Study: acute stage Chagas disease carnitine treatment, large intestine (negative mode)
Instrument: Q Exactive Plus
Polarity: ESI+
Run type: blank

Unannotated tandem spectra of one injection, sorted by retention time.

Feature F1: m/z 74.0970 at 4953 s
strong (>30%): 74.0969 56.0501
medium (5-30%): 57.0341
weak (<5%): 57.0453

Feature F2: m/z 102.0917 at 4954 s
strong (>30%): 56.9654 70.0131 79.0183
medium (5-30%): 61.0079 88.0234

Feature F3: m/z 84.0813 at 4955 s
strong (>30%): 84.0811
medium (5-30%): 56.0501
weak (<5%): 57.0534 55.0549 67.0548 69.9712

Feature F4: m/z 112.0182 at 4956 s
strong (>30%): 89.0023
medium (5-30%): 95.0242 98.0075 79.9971 69.0452 112.0179
weak (<5%): 70.0656 88.0046

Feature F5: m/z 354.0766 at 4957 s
strong (>30%): 354.0763 132.9871 244.0784
medium (5-30%): 104.9925 336.0659 62.9824 216.0237 104.0085 146.0189 226.0690

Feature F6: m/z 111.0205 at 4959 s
strong (>30%): 88.0046
medium (5-30%): 97.0098 78.9994 56.9655 79.0184 60.0451

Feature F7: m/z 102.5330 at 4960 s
strong (>30%): 56.9655 79.0184
medium (5-30%): 70.0131 59.0610

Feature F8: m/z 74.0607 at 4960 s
strong (>30%): 74.0606 56.0502
medium (5-30%): 57.0342 57.0454

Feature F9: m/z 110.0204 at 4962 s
strong (>30%): 87.0044 77.9992
medium (5-30%): 69.0453 110.0203
weak (<5%): 96.0094

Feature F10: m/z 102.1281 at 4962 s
strong (>30%): 56.9655 79.0183 70.0131
medium (5-30%): 102.1279 88.0234 61.0079

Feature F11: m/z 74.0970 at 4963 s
strong (>30%): 74.0969 56.0502
medium (5-30%): 57.0342
weak (<5%): 57.0454

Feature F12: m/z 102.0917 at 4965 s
strong (>30%): 56.9655 70.0131 79.0183
medium (5-30%): 88.0235 61.0079

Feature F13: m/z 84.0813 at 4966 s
strong (>30%): 84.0812
medium (5-30%): 56.0502
weak (<5%): 67.0548 55.0549 57.0535

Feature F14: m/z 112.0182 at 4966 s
strong (>30%): 89.0023
medium (5-30%): 95.0243 98.0075 79.9970 69.0452 112.0181 70.0657 88.0045

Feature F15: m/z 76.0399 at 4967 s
strong (>30%): 76.0398 59.0372 58.0658
medium (5-30%): 58.0293

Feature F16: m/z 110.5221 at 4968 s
strong (>30%): 88.0046 87.0044
medium (5-30%): 77.9992 97.0098 78.9994 56.9655 79.0183 69.0452 60.0450
weak (<5%): 83.0606

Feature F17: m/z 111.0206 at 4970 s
strong (>30%): 88.0046
medium (5-30%): 97.0099 78.9994 56.9655 60.0450 79.0183

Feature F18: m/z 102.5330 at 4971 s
strong (>30%): 56.9654 79.0183 70.0131
medium (5-30%): 88.0233 61.0080

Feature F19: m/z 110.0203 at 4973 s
strong (>30%): 87.0044 77.9992
medium (5-30%): 69.0452 110.0201
weak (<5%): 96.0096

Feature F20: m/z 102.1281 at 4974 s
strong (>30%): 56.9654 70.0131 79.0183
medium (5-30%): 102.1279 88.0234 61.0079

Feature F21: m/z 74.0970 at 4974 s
strong (>30%): 74.0969 56.0501
medium (5-30%): 57.0341
weak (<5%): 57.0454

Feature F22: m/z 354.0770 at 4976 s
strong (>30%): 354.0761 132.9871 244.0783
medium (5-30%): 336.0654 104.9925 62.9824 216.0239 146.0186 104.0084 226.0676

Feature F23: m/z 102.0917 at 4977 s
strong (>30%): 56.9654 79.0183 70.0130
medium (5-30%): 61.0079 88.0234 102.0915

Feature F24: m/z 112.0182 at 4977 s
strong (>30%): 89.0022
medium (5-30%): 95.0242 98.0075 79.9970 69.0452 112.0183 88.0046
weak (<5%): 70.0657 94.0403

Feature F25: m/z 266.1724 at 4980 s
strong (>30%): 266.1717
medium (5-30%): 56.9653 243.0901 243.0524
weak (<5%): 58.9610 134.0326 225.0419 56.9678 117.0776

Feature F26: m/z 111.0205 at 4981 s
strong (>30%): 88.0045
medium (5-30%): 97.0098 78.9993 56.9655 60.0450 79.0182
weak (<5%): 83.0606

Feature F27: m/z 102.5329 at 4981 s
strong (>30%): 56.9654 79.0183 70.0131
medium (5-30%): 88.0233 59.0609 61.0078

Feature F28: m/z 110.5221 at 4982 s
strong (>30%): 88.0045 87.0044
medium (5-30%): 77.9992 97.0097 78.9993 56.9654 69.0452 79.0183 60.0450
weak (<5%): 83.0607

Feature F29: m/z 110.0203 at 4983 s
strong (>30%): 87.0044 77.9992
medium (5-30%): 69.0452 110.0202

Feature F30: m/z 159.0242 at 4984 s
strong (>30%): 117.9596 97.9916 58.9611 116.0019 76.9334 90.9770
medium (5-30%): 56.9654 134.0122 136.0081 115.0467

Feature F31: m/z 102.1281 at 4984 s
strong (>30%): 56.9654 79.0183 70.0131
medium (5-30%): 102.1279 88.0235 61.0077

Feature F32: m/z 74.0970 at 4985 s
strong (>30%): 74.0969 56.0501
medium (5-30%): 57.0341
weak (<5%): 57.0454

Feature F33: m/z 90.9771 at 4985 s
strong (>30%): 73.0845
medium (5-30%): 56.9656 56.9688

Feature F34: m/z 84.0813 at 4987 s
strong (>30%): 84.0811
medium (5-30%): 56.0501
weak (<5%): 55.0549 67.0548 57.0535

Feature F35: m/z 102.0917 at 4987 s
strong (>30%): 56.9654 70.0131 79.0183
medium (5-30%): 61.0078 88.0233

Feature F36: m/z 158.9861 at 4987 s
strong (>30%): 117.9595 97.9915 116.0019 58.9611 76.9333 90.9770
medium (5-30%): 134.0123 56.9654 115.0469 76.9283

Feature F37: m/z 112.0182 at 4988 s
strong (>30%): 89.0023
medium (5-30%): 95.0242 98.0075 79.9970 69.0452 112.0182 88.0046 70.0657
weak (<5%): 77.0133 56.9654

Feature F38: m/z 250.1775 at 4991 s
strong (>30%): 250.1806 134.0323 136.0618 56.9654
medium (5-30%): 232.0826 227.0940 186.0076 164.9201 148.0611 245.1067

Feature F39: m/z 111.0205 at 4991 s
strong (>30%): 88.0046
medium (5-30%): 97.0097 78.9993 56.9654 79.0183 60.0449

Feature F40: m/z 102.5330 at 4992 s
strong (>30%): 56.9654 70.0131 79.0184
medium (5-30%): 61.0078

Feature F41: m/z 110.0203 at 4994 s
strong (>30%): 87.0043 77.9992
medium (5-30%): 69.0452
weak (<5%): 96.0096

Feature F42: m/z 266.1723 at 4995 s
strong (>30%): 266.1726
medium (5-30%): 56.9654 243.0527 243.0901
weak (<5%): 64.9778 225.0411 225.0782 134.0326 57.0704 150.8643

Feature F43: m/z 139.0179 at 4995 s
strong (>30%): 56.9654
medium (5-30%): 97.9913
weak (<5%): 121.0396

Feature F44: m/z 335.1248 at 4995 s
strong (>30%): 335.1243
medium (5-30%): 266.8989 56.9654 64.9779 179.9429 91.0547 271.1588
weak (<5%): 95.9432 125.9053 164.9186

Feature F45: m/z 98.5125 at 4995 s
strong (>30%): 56.9655
medium (5-30%): 57.0454 82.0656 81.0452 70.0657 56.0501
weak (<5%): 58.0293 71.0609

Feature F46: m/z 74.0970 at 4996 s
strong (>30%): 74.0969 56.0501
medium (5-30%): 57.0341
weak (<5%): 57.0454

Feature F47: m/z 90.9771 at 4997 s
strong (>30%): 73.0844
medium (5-30%): 65.0391

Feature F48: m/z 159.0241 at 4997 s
strong (>30%): 117.9595 97.9915 58.9611 116.0019 76.9334 90.9770
medium (5-30%): 136.0079 134.0123 117.9977 56.9654

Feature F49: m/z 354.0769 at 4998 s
strong (>30%): 354.0767 132.9871 244.0786
medium (5-30%): 104.9924 336.0653 216.0237 62.9823 146.0187 226.0685 104.0086

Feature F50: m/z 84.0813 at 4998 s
strong (>30%): 84.0811
medium (5-30%): 56.0501
weak (<5%): 55.0549 67.0547 57.0535

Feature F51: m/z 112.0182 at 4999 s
strong (>30%): 89.0023
medium (5-30%): 95.0243 98.0075 79.9971 69.0452 70.0658
weak (<5%): 88.0046 112.0180

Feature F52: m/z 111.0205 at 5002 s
strong (>30%): 88.0045
medium (5-30%): 97.0098 78.9993 56.9655 79.0183 60.0451

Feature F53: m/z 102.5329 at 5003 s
strong (>30%): 56.9654 79.0184 70.0131
medium (5-30%): 61.0078 88.0233

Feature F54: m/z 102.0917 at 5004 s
strong (>30%): 56.9654 70.0131 79.0183
medium (5-30%): 61.0079 88.0234 102.0915

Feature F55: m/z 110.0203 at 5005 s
strong (>30%): 87.0044 77.9992
medium (5-30%): 69.0452
weak (<5%): 96.0096

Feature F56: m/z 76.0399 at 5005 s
strong (>30%): 59.0372 58.0658 76.0398
medium (5-30%): 58.0294

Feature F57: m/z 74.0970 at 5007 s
strong (>30%): 74.0969 56.0501
medium (5-30%): 57.0341
weak (<5%): 57.0454

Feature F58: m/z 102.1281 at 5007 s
strong (>30%): 56.9654 79.0183 70.0131
medium (5-30%): 102.1278 88.0234 61.0077

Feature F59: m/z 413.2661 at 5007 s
strong (>30%): 413.2642
medium (5-30%): 64.9779 140.9594 301.7582
weak (<5%): 56.9652 114.1470

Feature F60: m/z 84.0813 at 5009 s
strong (>30%): 84.0811
medium (5-30%): 56.0501
weak (<5%): 67.0548 55.0549 57.0535
